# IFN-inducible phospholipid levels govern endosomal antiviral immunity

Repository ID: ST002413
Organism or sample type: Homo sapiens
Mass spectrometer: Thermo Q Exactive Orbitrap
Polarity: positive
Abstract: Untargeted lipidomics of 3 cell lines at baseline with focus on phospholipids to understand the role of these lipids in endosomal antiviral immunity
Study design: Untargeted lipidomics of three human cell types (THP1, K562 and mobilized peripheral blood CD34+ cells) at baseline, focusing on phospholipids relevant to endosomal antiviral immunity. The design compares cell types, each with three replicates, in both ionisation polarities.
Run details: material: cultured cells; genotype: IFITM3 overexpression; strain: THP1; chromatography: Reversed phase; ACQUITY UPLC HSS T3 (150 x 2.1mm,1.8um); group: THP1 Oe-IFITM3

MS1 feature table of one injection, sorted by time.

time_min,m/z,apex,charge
0.92,227.102,6.0e4,-
0.92,286.049,5.8e4,-
0.92,314.181,5.6e4,-
0.92,191.091,5.6e4,-
0.92,132.054,5.0e4,-
0.92,284.222,4.8e4,-
0.92,485.279,4.6e4,-
0.92,176.092,4.4e4,-
0.92,394.074,4.3e4,-
0.92,316.114,4.1e4,-
0.92,278.064,4.0e4,-
0.92,270.155,3.8e4,-
0.92,330.963,3.7e4,-
0.92,246.037,3.5e4,-
0.94,395.047,3.4e5,-
0.94,287.044,3.1e5,-
0.94,389.056,2.5e5,-
0.94,287.941,2.3e5,-
0.94,196.961,1.7e5,-
0.94,721.054,1.6e5,-
0.94,140.011,1.4e5,-
0.94,144.066,1.3e5,-
0.94,328.968,9.5e4,-
0.94,289.937,8.5e4,-
0.94,358.206,7.8e4,-
0.94,248.032,6.6e4,-
0.94,414.883,3.2e4,-
0.95,160.133,1.9e5,-
1.00,519.053,2.4e5,-
1.00,156.042,2.2e5,-
1.02,488.046,3.3e5,-
1.02,314.020,2.4e5,-
1.02,741.985,3.1e5,-
1.02,232.116,3.1e5,-
1.02,515.468,3.1e5,-
1.02,667.992,2.7e5,-
1.02,492.922,2.4e5,-
1.04,850.924,3.3e5,-
1.04,764.969,3.3e5,-
1.04,768.921,3.3e5,-
1.04,798.983,3.2e5,-
1.04,192.014,2.7e5,-
1.05,892.509,3.2e5,-
1.05,568.979,3.2e5,-
1.05,732.984,2.6e5,-
1.05,1090.984,2.5e5,-
1.05,384.947,2.4e5,-
1.05,959.011,2.2e5,-
1.07,1038.971,3.3e5,-
1.07,866.980,3.1e5,-
1.07,794.965,3.0e5,-
1.07,712.961,2.8e5,-
1.07,650.981,3.0e5,-
1.07,532.940,2.9e5,-
1.07,653.944,2.6e5,-
1.07,316.920,2.5e5,-
1.07,814.987,2.4e5,-
1.07,567.989,1.9e5,-
1.09,450.936,2.2e5,-
1.10,426.913,2.8e5,-
1.10,554.943,2.6e5,-
1.10,828.920,1.9e5,-
1.10,559.034,1.6e5,-
1.10,313.024,1.2e5,-
1.10,186.924,1.0e5,-
1.12,470.877,3.0e5,-
1.12,472.940,2.7e5,-
1.12,390.936,2.6e5,-
1.12,202.886,2.1e5,-
1.12,219.083,2.1e5,-
1.12,552.879,2.0e5,-
1.12,636.944,1.9e5,-
1.12,718.946,1.4e5,-
1.12,281.952,1.2e5,-
1.12,254.899,1.1e5,-
1.12,390.994,2.9e5,-
1.12,183.975,2.6e5,-
1.12,344.984,2.3e5,-
1.12,168.964,2.0e5,-
1.12,308.991,2.0e5,-
1.12,196.878,2.0e5,-
1.12,158.922,1.9e5,-
1.12,300.863,1.9e5,-
1.12,613.005,1.9e5,-
1.12,262.982,1.8e5,-
1.12,382.866,1.7e5,-
1.12,472.997,1.5e5,-
1.12,366.996,1.4e5,-
1.12,404.848,1.4e5,-
1.12,442.950,1.3e5,-
1.12,524.952,1.2e5,-
1.12,546.976,1.0e5,-
1.12,426.988,9.8e4,-
1.12,197.101,9.3e4,-
1.12,516.987,9.1e4,-
1.12,191.077,8.7e4,-
1.12,278.944,8.6e4,-
1.12,577.023,8.6e4,-
1.12,360.947,7.9e4,-
1.12,390.910,7.9e4,-
